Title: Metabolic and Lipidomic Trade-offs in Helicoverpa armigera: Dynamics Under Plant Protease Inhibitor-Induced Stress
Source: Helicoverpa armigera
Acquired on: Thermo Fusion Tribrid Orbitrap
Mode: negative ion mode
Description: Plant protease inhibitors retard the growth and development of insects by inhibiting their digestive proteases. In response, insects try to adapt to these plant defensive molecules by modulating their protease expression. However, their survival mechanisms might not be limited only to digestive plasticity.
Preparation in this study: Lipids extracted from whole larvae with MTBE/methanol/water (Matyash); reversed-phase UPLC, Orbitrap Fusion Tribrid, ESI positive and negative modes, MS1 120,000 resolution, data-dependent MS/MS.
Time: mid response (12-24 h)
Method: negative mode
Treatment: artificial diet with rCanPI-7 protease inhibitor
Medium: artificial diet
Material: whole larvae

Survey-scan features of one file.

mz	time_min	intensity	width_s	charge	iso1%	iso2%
428.187	8.47	2.6e4	18	-	-	-
418.831	8.47	2.0e4	68	-	-	-
553.448	8.47	1.9e4	18	1	31	-
751.447	8.47	1.4e4	7	-	-	-
603.405	8.47	1.4e4	21	-	-	-
465.341	8.47	9.6e3	13	-	-	-
908.493	8.47	9.1e3	71	-	-	-
221.155	8.47	9.1e3	14	-	-	-
663.423	8.47	9.1e3	37	-	-	-
374.907	8.50	9.1e4	104	-	-	-
721.527	8.50	8.9e4	25	1	49	-
399.185	8.50	6.5e4	14	1	20	-
627.440	8.50	6.2e4	11	1	46	28
1013.476	8.50	4.7e4	75	-	-	-
666.454	8.50	4.6e4	9	1	49	-
609.474	8.50	4.2e4	30	1	40	-
683.466	8.50	3.9e4	16	-	-	-
361.163	8.50	3.1e4	13	-	-	-
710.485	8.50	3.1e4	11	1	40	-
473.283	8.50	3.0e4	18	1	29	-
807.525	8.50	2.6e4	14	1	53	-
341.109	8.50	2.4e4	38	-	-	-
654.459	8.50	2.4e4	7	-	-	-
236.105	8.50	2.3e4	21	-	-	-
381.195	8.50	2.2e4	11	-	-	-
629.457	8.50	2.1e4	13	-	-	-
583.459	8.50	2.0e4	14	1	44	-
630.460	8.50	1.9e4	11	-	-	-
603.440	8.50	1.9e4	18	1	36	-
486.819	8.50	1.8e4	61	-	-	-
875.511	8.50	1.5e4	9	-	-	-
459.143	8.50	1.4e4	9	-	-	-
458.145	8.50	1.4e4	7	-	-	-
332.922	8.50	1.4e4	80	-	-	-
599.362	8.50	1.3e4	13	-	-	-
460.145	8.50	1.1e4	7	-	-	-
351.252	8.50	9.8e3	14	-	-	-
487.227	8.50	9.0e3	16	-	-	-
645.486	8.53	3.1e4	18	1	37	-
747.516	8.53	2.9e4	29	-	-	-
461.144	8.53	2.7e4	9	-	-	-
815.503	8.53	2.1e4	27	-	-	-
470.198	8.53	2.0e4	11	-	-	-
789.518	8.53	2.0e4	21	-	-	-
329.270	8.53	1.9e4	16	-	-	-
377.086	8.53	1.8e4	60	-	-	-
947.497	8.53	1.8e4	75	-	-	-
708.470	8.53	1.6e4	18	-	-	-
554.806	8.53	1.6e4	46	-	-	-
746.501	8.53	1.6e4	23	-	-	-
409.193	8.53	1.4e4	13	-	-	-
659.467	8.53	1.3e4	14	-	-	-
329.153	8.53	1.3e4	11	-	-	-
883.490	8.53	1.3e4	27	-	-	-
458.869	8.53	1.2e4	100	-	-	-
743.511	8.53	1.2e4	9	-	-	-
388.118	8.53	9.9e3	30	-	-	-
671.501	8.53	9.1e3	13	-	-	-
254.927	8.53	9.0e3	45	-	-	-
468.897	8.56	4.7e4	86	-	-	-
536.885	8.56	4.0e4	98	-	-	-
604.872	8.56	3.4e4	95	-	-	-
400.910	8.56	2.9e4	59	-	-	-
265.148	8.56	2.8e4	20	-	-	-
564.404	8.56	2.1e4	11	-	-	-
311.169	8.56	2.0e4	21	-	-	-
681.451	8.56	1.6e4	13	1	49	-
421.309	8.56	1.5e4	9	-	-	-
829.488	8.56	1.5e4	29	-	-	-
834.551	8.56	1.5e4	16	-	-	-
723.554	8.56	1.3e4	18	-	-	-
622.793	8.56	1.1e4	64	-	-	-
310.174	8.56	1.1e4	30	-	-	-
458.879	8.56	1.1e4	54	-	-	-
685.465	8.56	9.9e3	13	-	-	-
536.373	8.56	9.7e3	7	-	-	-
951.477	8.56	8.9e3	25	-	-	-
776.546	8.59	1.9e4	20	-	-	-
447.348	8.59	1.8e4	11	-	-	-
506.243	8.59	1.6e4	16	-	-	-
390.901	8.59	1.3e4	29	-	-	-
1015.485	8.59	1.2e4	54	-	-	-
773.531	8.62	6.6e4	30	1	67	-
1029.593	8.62	6.4e4	11	1	66	22
879.504	8.62	3.9e4	13	1	48	-
728.488	8.62	3.6e4	23	1	38	-
841.519	8.62	3.3e4	30	-	-	-
1000.616	8.62	2.8e4	9	-	-	-
909.506	8.62	2.7e4	29	1	52	-
864.598	8.62	2.2e4	20	1	49	-
409.205	8.62	2.0e4	13	-	-	-
1045.481	8.62	1.5e4	11	1	52	-
691.480	8.62	1.3e4	21	-	-	-
1055.614	8.62	1.2e4	7	-	-	-
983.587	8.62	9.5e3	7	-	-	-
730.504	8.65	3.3e4	22	1	46	-
701.473	8.65	2.9e4	14	1	39	-
309.280	8.65	2.4e4	14	-	-	-
1075.583	8.65	2.4e4	14	1	74	-
657.485	8.65	1.5e4	20	1	44	-
